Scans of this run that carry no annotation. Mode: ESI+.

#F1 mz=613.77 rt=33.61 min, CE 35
s, over 20%: m/z 357.08, 360.97, 485.30, 569.61

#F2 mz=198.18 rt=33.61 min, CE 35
s, over 20%: m/z 68.97, 80.77, 82.16, 95.11, 97.11, 100.20, 106.89, 109.04, 111.07, 113.91, 121.15, 135.13, 156.85, 180.11

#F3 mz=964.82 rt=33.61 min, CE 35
s, over 20%: m/z 408.43, 763.83

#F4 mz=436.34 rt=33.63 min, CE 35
s, over 20%: m/z 390.92
m, 5 to 20%: m/z 167.00, 278.72

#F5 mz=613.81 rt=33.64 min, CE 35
s, over 20%: m/z 265.18, 360.23, 395.44, 567.15

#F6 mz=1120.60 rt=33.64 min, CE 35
s, over 20%: m/z 371.03, 852.26, 1023.59

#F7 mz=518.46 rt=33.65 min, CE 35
s, over 20%: m/z 293.83, 465.53, 499.21, 500.50
m, 5 to 20%: m/z 479.15, 501.54

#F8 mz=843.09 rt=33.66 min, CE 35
s, over 20%: m/z 517.32, 705.87, 721.60
m, 5 to 20%: m/z 824.58

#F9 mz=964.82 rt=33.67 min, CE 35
s, over 20%: m/z 901.68, 946.55

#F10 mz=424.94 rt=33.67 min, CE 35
s, over 20%: m/z 250.84, 277.30, 281.12, 308.32, 379.41, 381.59, 407.24, 410.78
m, 5 to 20%: m/z 131.00, 250.00

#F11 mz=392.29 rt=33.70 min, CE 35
s, over 20%: m/z 149.07, 149.92, 166.93, 167.94, 278.64, 326.04, 328.89, 336.10
m, 5 to 20%: m/z 261.44, 374.15, 375.34

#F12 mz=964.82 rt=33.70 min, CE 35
s, over 20%: m/z 946.69

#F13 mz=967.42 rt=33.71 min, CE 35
s, over 20%: m/z 882.49, 949.94, 967.46
m, 5 to 20%: m/z 788.26

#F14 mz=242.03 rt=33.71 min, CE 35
s, over 20%: m/z 200.65, 201.34, 224.13
m, 5 to 20%: m/z 196.59
w, up to 5%: m/z 205.07

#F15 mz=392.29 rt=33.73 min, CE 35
s, over 20%: m/z 148.94, 150.16, 261.69, 274.39, 280.01
m, 5 to 20%: m/z 167.05, 167.82, 322.49, 329.29, 346.77, 348.35, 350.30, 351.15, 374.29

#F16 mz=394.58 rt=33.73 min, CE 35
s, over 20%: m/z 292.90, 352.81, 377.05
m, 5 to 20%: m/z 132.99, 279.80, 359.27, 392.85

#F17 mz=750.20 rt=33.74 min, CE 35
s, over 20%: m/z 661.61, 729.92, 741.92

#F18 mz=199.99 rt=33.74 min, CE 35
s, over 20%: m/z 81.95, 82.76, 158.87, 183.02
m, 5 to 20%: m/z 97.16, 164.18

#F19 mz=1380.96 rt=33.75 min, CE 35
s, over 20%: m/z 1095.24, 1322.55, 1336.90

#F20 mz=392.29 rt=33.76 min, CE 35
s, over 20%: m/z 149.09, 150.01, 278.80, 280.04
m, 5 to 20%: m/z 166.99, 194.05, 257.28, 334.51, 347.04, 374.79
w, up to 5%: m/z 167.81, 254.36

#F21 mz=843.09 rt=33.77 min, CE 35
s, over 20%: m/z 608.34, 825.76

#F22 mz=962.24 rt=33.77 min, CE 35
s, over 20%: m/z 909.43
m, 5 to 20%: m/z 787.53

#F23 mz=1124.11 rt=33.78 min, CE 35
s, over 20%: m/z 615.18, 712.89

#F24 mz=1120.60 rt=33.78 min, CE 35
s, over 20%: m/z 729.03, 864.53, 990.24, 1088.26
m, 5 to 20%: m/z 879.00, 1017.50

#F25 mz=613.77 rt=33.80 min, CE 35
s, over 20%: m/z 251.83, 596.05

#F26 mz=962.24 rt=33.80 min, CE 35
s, over 20%: m/z 943.47

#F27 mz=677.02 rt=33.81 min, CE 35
s, over 20%: m/z 631.13

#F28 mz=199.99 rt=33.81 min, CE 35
s, over 20%: m/z 159.01
m, 5 to 20%: m/z 140.07

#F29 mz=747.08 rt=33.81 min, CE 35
s, over 20%: m/z 407.19, 473.99, 729.64

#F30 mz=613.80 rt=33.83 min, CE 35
s, over 20%: m/z 325.17, 525.07, 595.78
m, 5 to 20%: m/z 534.21, 577.32, 590.43, 600.78

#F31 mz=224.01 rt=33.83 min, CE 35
s, over 20%: m/z 182.92, 207.14
m, 5 to 20%: m/z 208.21
w, up to 5%: m/z 200.79

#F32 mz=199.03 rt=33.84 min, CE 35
s, over 20%: m/z 86.84, 106.98, 121.20, 157.96, 181.25
m, 5 to 20%: m/z 83.22, 94.85, 96.06, 100.10, 113.79, 137.04, 139.20, 163.16, 175.44

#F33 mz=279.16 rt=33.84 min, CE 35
s, over 20%: m/z 204.71
m, 5 to 20%: m/z 129.06, 148.95, 166.98, 261.20
w, up to 5%: m/z 251.24

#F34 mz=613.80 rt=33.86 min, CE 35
s, over 20%: m/z 371.10, 443.00, 595.14

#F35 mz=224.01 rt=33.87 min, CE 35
s, over 20%: m/z 182.88, 206.90
m, 5 to 20%: m/z 177.84, 208.02

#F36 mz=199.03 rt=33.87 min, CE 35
s, over 20%: m/z 81.02, 96.84, 153.36, 157.86, 180.25, 181.10
m, 5 to 20%: m/z 68.92, 83.08, 100.10, 106.65, 110.85, 120.91, 128.18, 137.07

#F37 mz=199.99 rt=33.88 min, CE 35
s, over 20%: m/z 158.92
m, 5 to 20%: m/z 97.25, 109.15, 126.13, 176.92
w, up to 5%: m/z 181.64

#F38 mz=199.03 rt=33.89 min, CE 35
s, over 20%: m/z 69.01, 82.90, 97.17, 111.20, 111.99, 122.10, 123.23, 127.95, 138.74, 144.20, 157.88, 163.15, 180.82, 181.90

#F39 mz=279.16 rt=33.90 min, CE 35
s, over 20%: m/z 167.00, 204.88
m, 5 to 20%: m/z 120.39, 148.67, 188.14, 221.74, 233.12, 237.28, 243.18, 243.90, 258.95
w, up to 5%: m/z 222.67, 262.24

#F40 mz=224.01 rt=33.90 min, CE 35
s, over 20%: m/z 179.91, 182.84, 207.20, 208.18
m, 5 to 20%: m/z 62.02, 165.25, 196.13, 205.21

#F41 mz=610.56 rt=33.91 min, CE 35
s, over 20%: m/z 543.38, 592.51
m, 5 to 20%: m/z 184.50, 286.15, 372.44, 563.81

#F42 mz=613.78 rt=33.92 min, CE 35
s, over 20%: m/z 530.77, 594.96, 596.37
m, 5 to 20%: m/z 201.69, 585.28

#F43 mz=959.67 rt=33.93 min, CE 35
s, over 20%: m/z 905.02, 941.34

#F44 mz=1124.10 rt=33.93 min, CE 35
s, over 20%: m/z 752.85

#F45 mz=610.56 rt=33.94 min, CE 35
s, over 20%: m/z 394.13

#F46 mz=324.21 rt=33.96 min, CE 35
s, over 20%: m/z 268.22

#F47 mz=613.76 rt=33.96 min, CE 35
s, over 20%: m/z 572.59

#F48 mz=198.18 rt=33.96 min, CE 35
s, over 20%: m/z 82.87, 91.41, 93.01, 94.87, 97.05, 97.98, 99.86, 107.04, 113.93, 121.03, 141.12, 156.84, 163.04, 180.27

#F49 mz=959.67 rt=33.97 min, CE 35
s, over 20%: m/z 272.14, 659.23, 883.42

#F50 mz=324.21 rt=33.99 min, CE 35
s, over 20%: m/z 268.22

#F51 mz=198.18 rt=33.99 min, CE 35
s, over 20%: m/z 81.00, 86.05, 94.99, 96.88, 99.90, 106.94, 120.98, 125.09, 152.23, 157.01, 180.18
m, 5 to 20%: m/z 82.88, 95.87, 111.04

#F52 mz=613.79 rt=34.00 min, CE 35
s, over 20%: m/z 230.15, 588.66, 594.74

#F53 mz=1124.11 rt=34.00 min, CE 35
s, over 20%: m/z 656.17, 992.12, 1123.78

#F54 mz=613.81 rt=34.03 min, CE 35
s, over 20%: m/z 415.50, 517.44, 521.83, 550.59
m, 5 to 20%: m/z 554.11

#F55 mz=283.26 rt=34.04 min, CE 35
s, over 20%: m/z 133.03, 247.24, 265.23
m, 5 to 20%: m/z 88.85, 94.94, 120.85, 135.21, 149.24, 165.09, 176.96, 185.08, 213.18, 237.15, 241.07

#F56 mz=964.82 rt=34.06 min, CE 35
s, over 20%: m/z 432.43, 470.59, 928.87
m, 5 to 20%: m/z 461.25

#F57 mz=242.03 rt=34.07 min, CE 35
s, over 20%: m/z 196.11, 200.94, 224.01
m, 5 to 20%: m/z 83.06, 210.15, 221.23

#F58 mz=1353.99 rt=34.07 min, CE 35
s, over 20%: m/z 1303.75

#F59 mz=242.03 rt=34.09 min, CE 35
s, over 20%: m/z 200.86, 224.22
m, 5 to 20%: m/z 172.18

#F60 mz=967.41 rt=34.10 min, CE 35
s, over 20%: m/z 260.88

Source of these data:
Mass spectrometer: LTQ-FT (Thermo Fisher Scientific)
Sample: blank or medium control
Study: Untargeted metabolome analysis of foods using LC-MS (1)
